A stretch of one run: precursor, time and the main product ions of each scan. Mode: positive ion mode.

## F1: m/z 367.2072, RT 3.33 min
Mass|intensity
251.1248|0.17
309.1666|0.07
310.1691|0.07
365.1359|1.00
365.1910|0.11
367.2063|0.32

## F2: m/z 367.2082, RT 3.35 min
Mass|intensity
243.1000|0.05
251.1221|0.12
291.1582|0.05
293.1345|0.06
309.1692|0.05
365.1351|1.00
365.1935|0.08
367.2100|0.29

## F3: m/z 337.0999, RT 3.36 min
Mass|intensity
105.0318|0.02
130.0694|0.02
155.1054|0.03
161.0972|0.03
169.0932|0.03
243.0547|0.03
289.0235|0.02
319.1487|0.03
335.1814|0.20
337.1036|1.00

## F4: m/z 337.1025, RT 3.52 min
Mass|intensity
105.0655|0.04
139.0626|0.03
146.1033|0.02
163.1096|0.03
245.0859|0.03
247.1351|0.03
259.1833|0.03
320.9840|0.03
335.1802|0.15
337.1030|1.00

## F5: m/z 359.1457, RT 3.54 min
Mass|intensity
105.0320|0.34
106.0356|0.09
107.0456|0.05
163.0745|1.00
164.0780|0.16
168.0830|0.04
313.1569|0.04
317.1148|0.06
343.1643|0.07
359.1469|0.05

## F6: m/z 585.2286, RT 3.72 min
Mass|intensity
105.0705|0.16
151.0422|0.31
257.0816|0.22
328.1219|0.19
331.1179|0.19
339.1206|0.16
357.1279|0.22
359.1463|1.00
360.1509|0.21
389.1574|0.20

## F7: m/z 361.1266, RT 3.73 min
Mass|intensity
105.0323|0.46
109.0653|0.09
127.0733|0.07
163.0744|1.00
164.0778|0.16
217.1234|0.07
329.0960|0.16
330.1062|0.15
333.1326|0.09
361.1263|0.23

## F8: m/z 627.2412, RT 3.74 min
Mass|intensity
121.0648|0.14
153.0921|0.13
176.0481|0.11
181.0485|0.19
191.0680|0.25
192.0796|0.12
209.0810|1.00
210.0818|0.23
385.1215|0.12
417.1517|0.29

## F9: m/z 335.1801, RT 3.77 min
Mass|intensity
109.0695|0.11
135.0871|0.11
139.1143|0.11
146.9601|0.11
149.0607|0.38
150.0619|0.43
274.1093|0.11
290.1129|0.11
333.1651|0.15
335.1811|1.00

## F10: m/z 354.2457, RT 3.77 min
Mass|intensity
105.0705|0.14
131.1031|0.10
139.0486|0.09
181.0867|0.11
261.1267|0.09
299.1928|0.10
307.1079|0.09
346.0801|0.10
351.2128|0.13
352.2162|1.00

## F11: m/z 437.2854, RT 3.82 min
Mass|intensity
121.0987|0.08
122.0369|0.08
141.1121|0.07
187.1100|0.07
189.1142|0.08
209.1190|0.08
233.1170|0.07
435.2321|0.22
435.2694|0.31
437.2844|1.00

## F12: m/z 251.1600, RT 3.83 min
Mass|intensity
135.0823|0.05
175.1064|0.05
177.0930|0.05
189.0567|0.04
206.0910|0.05
233.1156|0.05
233.1456|0.11
235.1721|0.05
249.1434|0.08
251.1611|1.00

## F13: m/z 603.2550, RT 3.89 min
Mass|intensity
177.0906|0.05
261.1073|0.30
262.1200|0.07
365.1368|1.00
366.1392|0.17
367.1129|0.05
367.1375|0.07
385.1223|0.04
483.1588|0.05

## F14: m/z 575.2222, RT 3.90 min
Mass|intensity
261.1086|0.21
262.1148|0.05
335.1903|0.04
337.1035|1.00
337.1942|0.07
338.1070|0.14
339.1102|0.04
365.1299|0.05
366.1345|0.05
492.4061|0.04

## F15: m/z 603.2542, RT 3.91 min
Mass|intensity
129.0728|0.07
195.0995|0.08
261.1090|0.20
365.1355|1.00
366.1420|0.34
366.8737|0.08
387.1456|0.12
441.2728|0.08
483.1809|0.09
545.2694|0.08

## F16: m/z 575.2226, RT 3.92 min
Mass|intensity
137.0631|0.12
149.0937|0.13
198.1521|0.12
261.1086|0.30
337.1021|1.00
338.1065|0.24
365.1367|0.39
366.1370|0.22
521.3320|0.12
573.3373|0.14

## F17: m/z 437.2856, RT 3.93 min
Mass|intensity
189.0838|0.07
209.0830|0.05
241.1430|0.05
307.1174|0.06
317.0957|0.05
359.2366|0.05
387.3612|0.05
421.2536|0.06
435.2701|0.28
437.2853|1.00

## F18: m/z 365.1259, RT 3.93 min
Mass|intensity
155.1054|0.36
163.1096|0.36
167.0680|1.00
205.0765|0.38
219.1321|0.45
269.0865|0.43
326.1123|0.43
329.1171|0.47
349.2016|0.78
363.1756|0.53

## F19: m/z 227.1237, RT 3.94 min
Mass|intensity
105.0369|0.11
116.9711|0.08
127.1071|0.08
149.0582|0.24
149.1290|0.13
173.1285|0.09
193.1244|0.09
208.1456|0.09
225.1037|0.09
227.1236|1.00

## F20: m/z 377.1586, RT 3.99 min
Mass|intensity
105.0328|0.12
149.0589|0.06
173.0441|0.06
179.0014|0.08
197.0095|0.07
215.0233|0.05
258.1000|1.00
259.1023|0.05
295.0869|0.08

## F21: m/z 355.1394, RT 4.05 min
Mass|intensity
111.0432|0.09
118.0853|0.09
167.0381|0.07
203.0221|0.09
214.0827|0.22
236.0791|1.00
237.0854|0.08
251.0825|0.08
273.0633|0.10
355.1440|0.11

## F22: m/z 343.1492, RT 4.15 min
Mass|intensity
105.0328|0.43
149.0596|0.07
157.1349|0.06
163.0739|1.00
164.0765|0.12
165.1268|0.07
223.0281|0.06
307.1939|0.06
309.2050|0.07
311.1231|0.06

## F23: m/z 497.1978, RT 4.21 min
Mass|intensity
117.0716|0.08
131.0872|0.08
226.1058|0.06
259.0950|0.34
261.1074|1.00
465.2874|0.07
467.1806|0.07
495.2176|0.07
495.2881|0.07
497.1997|0.79

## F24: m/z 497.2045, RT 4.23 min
Mass|intensity
119.0835|0.06
149.0951|0.09
165.0885|0.08
183.0773|0.07
259.0933|0.86
260.0960|0.15
261.1093|1.00
262.1093|0.16
471.1844|0.13
495.2421|0.09

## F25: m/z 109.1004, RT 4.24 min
Mass|intensity
107.0866|0.12
109.0996|1.00

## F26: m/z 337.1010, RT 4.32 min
Mass|intensity
93.0664|0.03
100.0733|0.04
125.0978|0.04
160.0845|0.04
201.0451|0.04
211.0942|0.09
334.1678|0.03
335.1805|0.06
335.2164|0.04
337.1034|1.00

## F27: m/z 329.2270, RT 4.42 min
Mass|intensity
105.0326|0.25
117.0694|0.09
127.0747|0.10
139.1108|0.14
149.0588|1.00
173.1161|0.10
293.2113|0.20
294.2137|0.11
295.2290|0.14
311.2195|0.21

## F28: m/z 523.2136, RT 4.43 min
Mass|intensity
117.0730|0.10
143.0866|0.11
167.0690|0.11
178.1212|0.10
365.1331|0.19
520.3281|0.13
521.2576|0.20
521.3076|0.30
521.3436|0.35
523.2135|1.00

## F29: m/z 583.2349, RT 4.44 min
Mass|intensity
117.0670|0.05
142.0727|0.06
143.0847|0.07
202.1290|0.08
227.1773|0.06
291.1976|0.09
337.1060|0.08
580.3399|0.07
581.3680|0.11
583.2368|1.00

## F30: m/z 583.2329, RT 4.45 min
Mass|intensity
122.1051|0.08
143.0810|0.12
159.1207|0.08
192.1035|0.08
247.0915|0.08
267.1601|0.10
503.9612|0.08
581.2166|0.11
581.3552|0.19
583.2353|1.00

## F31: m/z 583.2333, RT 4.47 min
Mass|intensity
149.0961|0.15
155.0906|0.06
267.1527|0.14
377.2351|0.07
433.1745|0.06
523.2139|0.08
580.3589|0.10
581.2964|0.06
581.3533|0.13
583.2341|1.00

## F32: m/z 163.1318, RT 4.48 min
Mass|intensity
101.0961|0.10
105.0332|1.00
106.0375|0.15
118.0508|0.06
123.0824|0.05
129.0307|0.05
131.0455|0.04
145.0958|0.05
148.0080|0.05
161.0947|0.05

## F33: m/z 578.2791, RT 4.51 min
Mass|intensity
147.0797|0.14
201.1263|0.30
261.1079|0.49
261.1466|0.39
262.1130|0.13
337.1025|1.00
338.1071|0.32
365.1327|0.31
381.1938|0.26
441.2097|0.35

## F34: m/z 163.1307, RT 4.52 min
Mass|intensity
98.9606|0.07
100.1111|0.07
105.0330|1.00
105.0705|0.08
106.0364|0.10
119.0661|0.08
123.9707|0.07
128.0637|0.08
145.0695|0.07
161.0216|0.07

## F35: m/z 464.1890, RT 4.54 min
Mass|intensity
105.0331|0.27
149.0222|0.79
149.0589|1.00
193.0859|0.91
194.0889|0.26
227.1266|0.19
237.0762|0.65
341.1002|0.31
342.1085|0.21
429.2420|0.27

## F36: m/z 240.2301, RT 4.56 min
Mass|intensity
105.0326|0.45
106.0380|0.09
163.0744|1.00
164.0764|0.09
204.0983|0.06
209.1220|0.05
213.0823|0.06
221.1528|0.05
223.1707|0.10
240.2310|0.95

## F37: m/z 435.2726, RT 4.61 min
Mass|intensity
227.1272|0.33
228.1315|0.11
229.1440|0.19
245.1365|0.12
262.1045|0.12
399.2393|0.24
400.2406|0.13
401.2474|0.11
433.2540|0.29
435.2678|1.00

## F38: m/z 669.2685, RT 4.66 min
Mass|intensity
129.0683|0.19
169.0971|0.27
335.2180|0.15
487.4641|0.11
529.5530|0.12
654.3465|0.12
666.3845|0.14
667.2573|0.15
667.3737|0.16
669.2729|1.00

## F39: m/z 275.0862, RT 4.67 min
Mass|intensity
105.0562|0.07
145.1006|0.07
157.0901|0.07
219.1261|0.06
228.0952|0.07
233.0825|0.07
242.1164|0.06
257.1471|0.07
273.1575|0.07
275.0877|1.00

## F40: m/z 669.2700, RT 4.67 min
Mass|intensity
131.0843|0.13
133.0623|0.15
143.0866|0.20
145.0997|0.14
154.0795|0.24
283.1689|0.11
345.9469|0.11
353.1944|0.27
407.2032|0.14
669.2722|1.00

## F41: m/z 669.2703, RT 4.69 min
Mass|intensity
129.0708|0.08
141.0689|0.05
163.0750|0.06
169.0994|0.06
288.1791|0.06
347.1922|0.06
383.2322|0.05
529.2499|0.07
609.2538|0.07
669.2728|1.00

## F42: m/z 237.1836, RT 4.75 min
Mass|intensity
105.0328|0.45
105.0665|0.12
133.0993|0.09
163.0757|1.00
164.0768|0.10
185.9969|0.07
186.0159|0.08
189.1226|0.09
215.0137|0.07
221.2001|0.08

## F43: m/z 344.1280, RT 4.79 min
Mass|intensity
105.0329|0.30
155.0690|0.14
163.0755|1.00
164.0770|0.20
239.1310|0.06
251.0818|0.12
291.1932|0.08
309.2103|0.06
327.2115|0.09
344.1296|0.64

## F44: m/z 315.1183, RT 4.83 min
Mass|intensity
105.0322|0.69
143.0317|0.10
149.0585|1.00
149.1276|0.09
150.0625|0.15
159.1125|0.10
165.0997|0.09
279.1971|0.23
280.1906|0.14
297.1033|0.09

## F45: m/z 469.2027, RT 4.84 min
Mass|intensity
95.0833|0.10
147.1154|0.15
227.1592|0.11
261.1109|0.43
267.1526|0.16
275.1997|0.11
308.1633|0.12
339.2311|0.11
435.2736|0.27
469.2029|1.00

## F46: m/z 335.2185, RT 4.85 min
Mass|intensity
99.0773|0.24
105.0339|0.41
149.0592|0.66
150.0616|0.57
217.1616|0.22
233.1522|0.25
237.0817|0.22
289.1721|0.25
333.2102|0.36
335.2150|1.00

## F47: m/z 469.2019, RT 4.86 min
Mass|intensity
147.1168|0.09
233.0760|0.09
249.1708|0.04
261.1108|0.11
291.1669|0.03
363.1546|0.03
409.1766|0.10
467.2610|0.04
467.2905|0.03
469.2046|1.00

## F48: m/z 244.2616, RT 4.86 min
Mass|intensity
94.0914|0.06
132.0266|0.07
167.1383|0.06
175.1012|0.07
188.0740|0.07
205.1105|0.07
216.0702|0.06
226.2498|0.16
227.1098|0.06
244.2633|1.00

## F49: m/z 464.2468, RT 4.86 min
Mass|intensity
105.0677|0.19
147.1162|1.00
148.1232|0.17
207.1378|0.31
208.1427|0.14
225.1513|0.11
267.1556|0.19
327.1757|0.16
387.1991|0.72
388.2054|0.25

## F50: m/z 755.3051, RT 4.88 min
Mass|intensity
131.0849|0.12
133.1025|0.06
195.1158|0.07
253.1559|0.12
271.1701|0.06
375.2002|0.06
481.4130|0.05
695.2907|0.08
753.4530|0.07
755.3084|1.00

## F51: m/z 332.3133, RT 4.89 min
Mass|intensity
105.0323|0.34
149.0592|1.00
150.0638|0.06
171.1097|0.05
197.0089|0.05
209.1478|0.05
270.2793|0.05
305.7044|0.05
330.2298|0.06
332.3141|0.22

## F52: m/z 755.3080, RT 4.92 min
Mass|intensity
107.0475|0.07
129.0674|0.07
131.0858|0.11
150.0978|0.06
167.0829|0.10
195.1160|0.15
235.1451|0.09
395.1749|0.06
635.2637|0.06
755.3096|1.00

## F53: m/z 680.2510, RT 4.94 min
Mass|intensity
135.0800|0.06
197.1171|0.09
220.1012|0.06
337.1017|0.35
338.1071|0.20
365.1339|1.00
366.1375|0.33
479.2898|0.06
641.5876|0.05
676.4178|0.05

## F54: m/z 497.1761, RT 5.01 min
Mass|intensity
165.0911|0.07
261.1074|0.55
262.1157|0.08
293.1278|0.06
293.2163|0.06
297.1684|0.08
400.0991|0.06
417.1585|0.06
480.2918|0.06
497.1773|1.00

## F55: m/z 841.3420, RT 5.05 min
Mass|intensity
131.0831|0.13
193.1069|0.12
221.1375|0.14
279.1682|0.16
401.2415|0.12
417.2400|0.14
421.2051|0.13
481.2181|0.11
661.2882|0.12
841.3442|1.00

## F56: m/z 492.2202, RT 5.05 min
Mass|intensity
105.0331|0.46
117.0900|0.42
149.0590|1.00
150.0610|0.35
193.0845|0.63
194.0863|0.14
211.0955|0.20
265.1112|0.16
341.0996|0.57
342.1075|0.15

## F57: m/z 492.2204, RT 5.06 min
Mass|intensity
105.0338|0.34
117.0891|0.48
149.0584|1.00
150.0627|0.17
163.0726|0.25
193.0839|0.41
194.0877|0.20
261.1089|0.16
341.1045|0.29
342.1013|0.15

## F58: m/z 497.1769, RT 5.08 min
Mass|intensity
174.1370|0.03
183.0969|0.03
233.0794|0.03
261.1110|0.15
271.1678|0.03
283.1956|0.03
284.1667|0.03
337.1653|0.03
407.0825|0.03
497.1773|1.00

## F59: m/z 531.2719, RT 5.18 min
Mass|intensity
103.0540|0.05
104.0621|0.05
119.0843|1.00
120.0880|0.15
133.0634|0.10
135.0784|0.08
263.1252|0.22
264.1322|0.09
397.1989|0.07
531.2762|0.13

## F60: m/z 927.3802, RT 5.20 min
Mass|intensity
192.0915|0.12
221.1306|0.13
247.1453|0.13
507.2363|0.13
511.3398|0.31
512.3352|0.24
551.3350|0.14
567.2574|0.20
923.0096|0.13
927.3871|1.00

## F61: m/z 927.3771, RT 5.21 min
Mass|intensity
111.0782|0.06
129.0715|0.09
195.1181|0.09
425.2406|0.08
507.2350|0.09
511.3397|0.11
567.2559|0.11
923.0136|0.09
925.5444|0.07
927.3831|1.00

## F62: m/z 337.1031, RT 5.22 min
Mass|intensity
107.0874|0.02
236.0666|0.02
251.0511|0.02
257.9855|0.02
261.1523|0.02
306.2191|0.02
320.2009|0.02
335.2165|0.36
335.3245|0.02
337.1037|1.00

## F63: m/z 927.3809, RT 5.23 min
Mass|intensity
131.0849|0.22
167.0831|0.15
193.0999|0.08
305.1908|0.13
627.2709|0.09
747.3293|0.08
786.3724|0.08
923.0164|0.16
923.4385|0.08
927.3820|1.00

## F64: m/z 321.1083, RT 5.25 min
Mass|intensity
105.0339|0.04
123.1178|0.02
137.0235|0.02
158.1110|0.02
177.0888|0.03
243.1803|0.03
247.1384|0.02
255.0932|0.03
274.1324|0.03
321.1087|1.00

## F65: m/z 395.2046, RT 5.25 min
Mass|intensity
105.0330|0.30
129.0560|0.07
177.0907|1.00
178.0938|0.21
183.1008|0.07
201.1118|0.14
202.1170|0.07
273.1667|0.16
377.1969|0.07
393.2120|0.07

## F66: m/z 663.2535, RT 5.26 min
Mass|intensity
190.1082|0.08
226.0102|0.08
293.0972|0.08
321.1075|1.00
321.2010|0.10
322.1154|0.14
356.0671|0.08
365.1367|0.70
366.1365|0.08
661.4047|0.19

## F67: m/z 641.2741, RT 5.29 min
Mass|intensity
107.0874|0.08
137.0979|0.06
139.0776|0.06
143.0819|0.06
192.1007|0.06
195.1132|0.06
335.2162|0.11
449.2222|0.09
638.3329|0.06
641.2784|1.00

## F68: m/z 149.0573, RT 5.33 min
Mass|intensity
105.0322|0.55
106.0389|0.05
107.0524|0.06
108.0896|0.07
109.0362|0.09
149.0586|1.00

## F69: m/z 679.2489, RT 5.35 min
Mass|intensity
149.0603|0.05
337.1036|0.65
338.1060|0.18
365.1347|1.00
366.1378|0.25
367.1470|0.05

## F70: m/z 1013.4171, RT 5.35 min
Mass|intensity
117.0658|0.09
143.0843|0.13
199.1109|0.11
267.1263|0.10
289.1888|0.09
391.2200|0.21
654.3008|0.11
714.3082|0.12
833.3548|0.14
1013.4203|1.00

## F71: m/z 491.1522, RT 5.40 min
Mass|intensity
105.0334|0.14
149.0601|0.17
160.9914|0.04
267.0537|0.05
285.0642|0.04
334.0961|1.00
335.0983|0.09
371.0798|0.05
475.1072|0.15
476.1121|0.04

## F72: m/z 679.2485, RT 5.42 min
Mass|intensity
337.1042|0.42
338.1061|0.08
365.1353|1.00
366.1374|0.33
367.1425|0.06

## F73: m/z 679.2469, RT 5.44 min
Mass|intensity
337.1037|0.55
338.1069|0.13
365.1347|1.00
366.1371|0.23

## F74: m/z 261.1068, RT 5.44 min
Mass|intensity
125.0927|0.18
164.0556|0.05
171.1042|0.06
210.1440|0.06
218.0827|0.06
227.1294|0.06
228.1673|0.06
258.2816|0.06
259.2855|0.10
261.1103|1.00

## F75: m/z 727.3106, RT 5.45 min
Mass|intensity
117.0683|0.07
118.0708|0.05
145.1009|0.06
225.1640|0.10
235.1449|0.05
337.1010|0.05
345.2039|0.06
428.2062|0.04
434.0699|0.06
727.3131|1.00

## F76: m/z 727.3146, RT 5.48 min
Mass|intensity
105.0683|0.11
119.0812|0.14
225.1629|0.16
226.1705|0.12
307.1625|0.12
337.1018|0.15
367.1834|0.11
723.4878|0.12
725.3041|0.11
727.3097|1.00

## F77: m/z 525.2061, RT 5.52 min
Mass|intensity
105.0318|0.73
149.0562|1.00
209.1652|0.70
337.1012|0.81
360.2740|0.84
453.3251|0.81
471.3477|0.86
473.3578|0.89
507.3349|0.78
523.3290|0.73

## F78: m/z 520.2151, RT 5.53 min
Mass|intensity
105.0324|0.30
149.0589|1.00
150.0622|0.18
163.0708|0.08
184.0710|0.08
193.0844|0.23
293.1016|0.44
294.1046|0.08
337.1288|0.19
517.3240|0.07

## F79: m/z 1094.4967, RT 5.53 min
Mass|intensity
105.0713|0.16
179.0858|0.17
205.1078|0.16
259.1433|0.16
417.2404|0.32
477.2651|0.15
739.3237|0.18
957.4372|0.22
1017.4319|0.16
1094.4956|1.00

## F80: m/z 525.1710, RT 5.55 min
Mass|intensity
105.0705|0.04
193.1603|0.05
261.1054|0.10
369.7313|0.05
407.2773|0.05
437.3365|0.04
473.3575|0.05
522.3483|0.05
523.3231|0.07
525.1732|1.00

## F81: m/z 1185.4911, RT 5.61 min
Mass|intensity
219.1118|0.13
765.3422|0.12
885.3926|0.18
945.3992|0.13
1005.4246|0.17
1065.4445|0.19
1066.4432|0.15
1125.4749|0.10
1181.5597|0.10
1185.4907|1.00

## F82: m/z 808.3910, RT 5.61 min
Mass|intensity
129.0678|0.27
143.0924|0.30
169.0998|0.37
181.1001|0.30
251.1828|0.57
371.2240|0.36
431.2445|0.35
552.2890|0.27
731.3544|1.00
732.3492|0.53

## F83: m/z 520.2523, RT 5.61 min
Mass|intensity
105.0332|0.38
117.0892|0.24
149.0241|0.13
163.0748|1.00
164.0800|0.22
221.1147|0.25
222.1220|0.17
252.1454|0.12
369.1349|0.24
427.1772|0.27

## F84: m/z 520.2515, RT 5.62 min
Mass|intensity
104.1067|0.17
105.0325|0.54
117.0910|0.42
124.9985|0.10
163.0739|1.00
164.0782|0.27
221.1160|0.23
239.1280|0.16
437.2431|0.11
503.2215|0.11

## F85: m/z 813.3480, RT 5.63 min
Mass|intensity
145.0998|0.15
181.0993|0.10
183.1178|0.15
251.1749|0.14
252.1852|0.12
311.2018|0.09
312.1996|0.10
454.2251|0.10
503.8048|0.09
813.3500|1.00

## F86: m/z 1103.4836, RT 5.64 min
Mass|intensity
121.0659|0.04
155.0692|0.06
207.1372|0.03
418.2447|0.04
1099.4532|0.07
1099.5306|0.05
1100.4536|0.06
1100.5381|0.05
1101.4595|0.06
1103.4895|1.00

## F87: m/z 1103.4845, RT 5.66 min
Mass|intensity
119.0835|0.07
221.1293|0.07
235.1267|0.07
243.1198|0.06
565.2538|0.06
619.3000|0.07
1099.4573|0.17
1100.4430|0.14
1101.4724|0.11
1103.4888|1.00

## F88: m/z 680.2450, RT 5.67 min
Mass|intensity
337.1035|0.55
338.1049|0.10
351.1181|0.06
365.1350|1.00
366.1382|0.22

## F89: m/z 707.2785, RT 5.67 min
Mass|intensity
149.0256|0.06
163.0709|0.11
164.0836|0.06
206.0456|0.06
337.1060|0.11
365.1351|1.00
366.1370|0.23
367.1338|0.08
395.2683|0.10
704.4594|0.08

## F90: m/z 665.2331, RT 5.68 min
Mass|intensity
337.1029|0.61
338.1115|0.13
351.1195|1.00
352.1200|0.22
352.2653|0.05
365.1340|0.09
366.1379|0.08
445.3199|0.05
490.3519|0.05
505.3586|0.07

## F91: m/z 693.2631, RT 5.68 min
Mass|intensity
93.0702|0.09
330.6804|0.09
351.1191|1.00
352.1228|0.37
352.1870|0.12
365.1349|0.99
366.1402|0.24
532.1453|0.10
691.3320|0.11
691.3741|0.13

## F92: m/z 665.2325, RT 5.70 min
Mass|intensity
337.1038|0.66
338.1070|0.19
351.1191|1.00
352.1208|0.21
353.1265|0.06
663.3384|0.05
663.3913|0.05

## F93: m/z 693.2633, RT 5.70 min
Mass|intensity
107.0833|0.06
179.0750|0.05
351.1183|0.65
352.1212|0.14
353.0851|0.05
365.1347|1.00
366.1401|0.30
367.1395|0.05
545.7796|0.05
690.4303|0.06

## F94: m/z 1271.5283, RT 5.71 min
Mass|intensity
971.4228|0.13
1031.4456|0.15
1032.4492|0.18
1091.4635|0.24
1151.4890|0.15
1152.4906|0.28
1153.4846|0.17
1211.5126|0.16
1212.5187|0.17
1271.5303|1.00

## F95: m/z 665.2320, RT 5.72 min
Mass|intensity
337.1046|0.69
338.1059|0.15
351.1199|1.00
352.1213|0.15
365.1346|0.05

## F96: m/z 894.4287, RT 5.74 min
Mass|intensity
119.0865|0.26
155.0843|0.27
167.0813|0.24
337.2126|0.29
397.2391|0.33
457.2525|0.26
577.3003|0.26
817.3815|0.37
818.3904|0.27
894.4265|1.00

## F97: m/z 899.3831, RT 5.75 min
Mass|intensity
117.0695|0.10
145.1032|0.06
169.1017|0.10
295.2011|0.07
321.1987|0.07
337.2124|0.11
397.1975|0.07
599.2817|0.07
896.4312|0.07
899.3870|1.00

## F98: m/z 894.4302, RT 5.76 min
Mass|intensity
131.0850|0.36
133.0994|0.41
193.1008|0.38
277.1946|0.62
337.2212|0.31
517.2922|0.33
817.3825|0.78
818.3887|0.67
846.8644|0.30
894.4379|1.00

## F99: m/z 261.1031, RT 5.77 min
Mass|intensity
109.1029|1.00
127.1117|0.93
129.0512|0.74
132.9651|0.81
145.1007|0.78
193.0500|0.74
227.1685|0.93
245.2263|0.89
258.1828|0.81
259.0967|0.96

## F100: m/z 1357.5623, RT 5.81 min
Mass|intensity
1117.4916|0.20
1177.5101|0.19
1178.5057|0.14
1237.5160|0.28
1238.5343|0.29
1239.5372|0.12
1297.5417|0.33
1298.5610|0.31
1354.6117|0.11
1357.5698|1.00

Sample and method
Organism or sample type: Homo sapiens
Mass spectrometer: maXis
Sample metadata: material: skin swab
Data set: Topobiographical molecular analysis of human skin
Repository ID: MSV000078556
